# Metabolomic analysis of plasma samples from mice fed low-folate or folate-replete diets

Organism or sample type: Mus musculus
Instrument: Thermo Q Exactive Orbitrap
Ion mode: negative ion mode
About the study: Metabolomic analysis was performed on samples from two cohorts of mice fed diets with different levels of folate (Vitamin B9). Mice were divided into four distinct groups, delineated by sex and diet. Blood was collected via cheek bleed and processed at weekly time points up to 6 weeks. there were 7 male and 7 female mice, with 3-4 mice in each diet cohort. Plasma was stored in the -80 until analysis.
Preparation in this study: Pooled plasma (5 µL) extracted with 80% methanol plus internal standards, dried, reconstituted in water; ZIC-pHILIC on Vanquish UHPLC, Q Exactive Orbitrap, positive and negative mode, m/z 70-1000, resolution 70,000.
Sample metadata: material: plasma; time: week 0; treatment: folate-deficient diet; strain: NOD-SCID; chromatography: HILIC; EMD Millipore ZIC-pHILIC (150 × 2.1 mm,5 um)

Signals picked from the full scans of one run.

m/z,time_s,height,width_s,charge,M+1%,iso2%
85.030,546,7.8e5,15,-,-,-
113.025,547,3.7e6,16,1,6,-
101.024,547,1.5e6,6,-,-,-
174.829,547,5.9e5,10,-,-,-
170.834,549,2.8e6,10,1,5,50
168.837,549,1.6e6,10,-,-,-
293.011,549,1.5e6,17,1,6,34
89.025,550,4.1e6,10,1,3,-
179.056,550,2.9e6,15,1,9,2
71.014,550,1.5e6,12,1,4,-
143.035,550,9.8e5,16,1,10,-
359.120,550,7.9e5,10,1,14,-
119.035,550,7.0e5,15,-,-,-
131.035,550,5.9e5,19,-,-,-
94.981,551,4.5e6,63,-,-,-
547.169,551,4.2e6,15,1,21,6
161.046,551,1.9e6,22,1,7,-
546.173,551,1.1e6,15,-,-,-
367.106,552,2.6e7,31,1,14,3
366.110,552,6.7e6,31,-,-,-
166.055,552,1.8e6,27,-,-,-
445.083,553,1.1e6,27,1,20,-
307.115,556,9.6e5,12,1,12,-
325.126,557,5.8e6,9,1,11,2
128.035,557,3.1e6,7,1,6,-
313.113,557,2.8e6,8,1,12,2
123.902,557,1.2e6,23,-,-,-
145.062,559,6.4e7,12,1,0,1
127.051,559,6.2e6,10,1,6,-
146.065,559,3.7e6,12,1,2,-
292.059,560,1.6e6,9,1,7,6
167.044,560,9.2e5,14,-,-,-
188.104,560,8.5e5,10,1,9,-
319.028,560,5.9e5,9,1,9,-
124.007,561,5.8e7,6,-,-,-
131.046,562,7.0e5,6,-,-,-
124.007,566,6.6e7,12,1,0,5
271.004,566,2.4e6,19,1,4,9
125.011,566,1.5e6,16,-,-,-
125.007,566,6.2e5,15,-,-,-
466.124,567,6.9e5,14,1,17,6
249.022,568,1.5e6,12,1,4,10
131.046,569,1.4e6,8,1,6,-
245.013,572,1.6e7,13,1,9,4
273.008,574,1.6e6,14,1,10,6
131.046,574,1.1e6,7,-,-,-
297.973,575,7.2e5,22,-,-,-
375.951,575,5.7e5,21,1,20,14
188.057,579,1.1e6,12,1,8,-
132.868,579,1.1e6,12,-,-,-
161.046,580,1.8e6,13,1,8,-
195.051,582,4.8e6,13,1,6,2
104.035,584,4.2e6,5,-,-,-
166.055,584,1.6e6,82,-,-,-
172.958,585,1.9e6,18,-,-,-
186.005,585,6.6e5,12,1,6,-
284.099,586,6.6e5,9,1,9,-
278.001,587,9.8e5,9,-,-,-
232.925,587,8.3e5,15,-,-,-
131.083,587,7.4e5,4,-,-,-
286.061,588,2.9e6,11,1,9,5
108.043,589,1.3e6,6,-,-,-
214.049,589,7.3e5,11,1,5,7
266.067,592,8.1e5,11,1,17,-
152.060,594,1.1e7,11,-,-,-
146.046,594,9.1e6,11,1,5,1
128.036,594,1.6e6,11,1,6,-
134.049,594,1.5e6,11,-,-,-
131.083,596,1.4e7,12,1,6,1
174.089,596,9.4e6,12,1,6,1
349.185,596,9.9e5,9,1,14,-
132.868,596,7.2e5,6,-,-,-
371.167,598,9.5e5,11,1,14,-
196.071,598,8.1e5,14,1,7,-
174.041,599,4.9e6,11,1,6,-
132.868,600,7.3e5,45,-,-,-
172.958,601,1.7e6,5,-,-,-
160.062,603,1.1e6,9,1,6,-
159.030,605,1.2e6,11,1,7,-
161.046,605,9.3e5,9,1,8,3
171.007,605,7.3e5,5,-,-,-
137.041,606,1.0e7,11,-,-,-
132.030,606,2.3e6,9,1,4,-
142.051,608,6.7e5,11,1,7,-
171.007,609,1.8e6,9,1,5,-
224.024,612,1.2e6,11,1,8,4
173.009,612,6.5e5,11,1,8,-
172.958,615,4.0e6,20,-,-,-
154.948,615,2.0e6,29,-,-,-
232.925,615,1.1e6,29,-,-,-
274.105,619,2.9e6,11,1,11,1
94.981,620,4.8e6,25,-,-,-
117.019,625,1.9e6,11,1,4,-
147.030,626,3.4e6,8,1,6,1
129.020,626,1.5e6,8,-,-,-
94.981,628,4.7e6,6,-,-,-
179.057,630,7.9e5,10,1,6,-
129.020,634,2.1e6,17,1,5,1
87.009,634,1.0e6,21,-,-,-
191.020,636,2.5e6,23,1,7,1
101.025,636,2.1e6,5,-,-,-
239.017,638,9.7e5,14,-,-,-
247.031,638,9.1e5,14,-,-,-
145.015,641,9.0e6,11,1,6,1
101.025,641,4.0e6,8,1,5,1
94.981,646,4.3e6,43,-,-,-
96.970,646,4.0e6,4,-,-,-
234.914,646,7.8e5,6,-,-,-
252.925,646,5.8e5,6,-,-,-
174.947,647,1.5e6,8,-,-,-
96.970,649,1.1e7,4,1,0,-
78.959,649,2.0e6,6,-,-,-
254.914,650,2.4e6,30,-,-,-
236.903,650,1.6e6,28,-,-,-
96.970,652,1.3e7,12,1,0,1
194.947,652,6.9e6,13,1,0,2
512.823,652,8.2e5,11,1,5,6
158.926,652,5.8e5,12,-,-,-
176.936,653,5.5e6,13,-,-,-
334.880,653,2.2e6,14,-,-,-
292.924,653,1.3e6,13,-,-,-
414.847,653,1.2e6,11,1,6,-
289.039,653,6.3e5,13,1,13,5
78.959,654,2.4e6,14,-,-,-
314.906,656,9.9e5,20,-,-,-
179.056,657,1.1e6,11,1,6,-
216.929,657,8.9e5,33,-,-,-
166.055,659,9.6e5,7,-,-,-
133.014,660,2.1e7,12,1,5,1
115.004,662,2.0e6,11,1,4,-
314.881,670,1.0e6,32,-,-,-
174.947,673,2.2e6,20,-,-,-
234.914,673,1.5e6,34,-,-,-
312.892,673,9.6e5,34,-,-,-
252.925,675,1.1e6,34,-,-,-
207.015,681,2.1e6,13,1,7,2
135.030,682,1.1e7,15,1,5,1
388.967,682,6.4e5,14,1,13,-
166.055,683,1.2e6,14,-,-,-
261.008,689,7.2e5,17,1,10,5
425.082,692,4.6e6,11,1,14,8
94.981,696,3.9e6,33,-,-,-
172.958,697,1.1e6,20,-,-,-
368.060,700,1.1e6,11,1,13,10
351.058,706,6.8e5,12,1,13,3
172.958,707,1.5e6,10,-,-,-
154.948,707,7.4e5,24,-,-,-
172.958,713,1.7e6,8,-,-,-
154.948,714,8.0e5,8,-,-,-
246.992,714,7.3e5,13,1,9,4
230.997,718,1.5e6,13,1,9,5
166.055,718,1.2e6,16,-,-,-
199.970,719,6.7e6,13,1,3,9
172.958,724,1.5e6,6,-,-,-
611.148,724,1.0e6,12,1,23,10
617.156,724,7.9e5,11,1,21,10
88.988,731,1.9e6,10,1,2,1
288.950,731,1.4e6,8,-,-,-
210.973,731,6.1e5,11,-,-,-
96.960,733,2.1e6,4,-,-,-
351.058,733,1.4e6,6,1,13,3
118.942,734,6.1e5,5,-,-,-
252.915,735,1.5e6,7,-,-,-
174.938,738,2.2e6,12,-,-,-
96.960,739,3.8e7,6,1,0,5
336.859,740,8.8e5,12,-,-,-
236.884,740,6.0e5,9,-,-,-
194.928,741,3.0e7,11,1,0,9
216.910,741,3.7e6,12,-,-,-
123.902,741,7.1e5,94,-,-,-
96.960,742,4.0e7,6,1,0,5
173.009,742,3.3e6,5,-,-,-
85.030,742,6.7e5,5,-,-,-
314.865,744,8.8e5,11,-,-,-
173.009,746,4.5e6,8,1,7,1
129.020,746,2.4e6,7,1,7,-
294.994,747,3.4e6,13,1,5,4
85.030,747,8.8e5,6,1,4,-
293.998,747,8.3e5,13,-,-,-
372.972,748,4.0e6,6,1,14,6
371.975,748,1.0e6,6,-,-,-
191.020,749,7.5e7,14,1,7,1
111.009,749,6.4e6,14,1,5,-
212.990,749,8.5e5,12,1,13,14
231.000,749,5.6e5,14,1,12,15
254.982,751,4.9e6,15,1,7,4
131.083,755,8.6e5,8,-,-,-
94.981,770,3.9e6,48,-,-,-
172.958,781,2.8e6,30,-,-,-
94.981,783,3.8e6,19,-,-,-
154.948,783,1.4e6,42,-,-,-
166.055,783,1.4e6,281,-,-,-
232.925,783,7.1e5,36,-,-,-
258.992,787,5.9e5,16,-,-,-
94.981,792,3.5e6,9,-,-,-
145.099,814,3.3e6,21,1,7,1
94.981,820,3.1e6,6,-,-,-
173.105,847,1.2e7,20,1,7,-
131.083,847,3.7e6,19,1,6,-
94.981,847,3.6e6,16,-,-,-
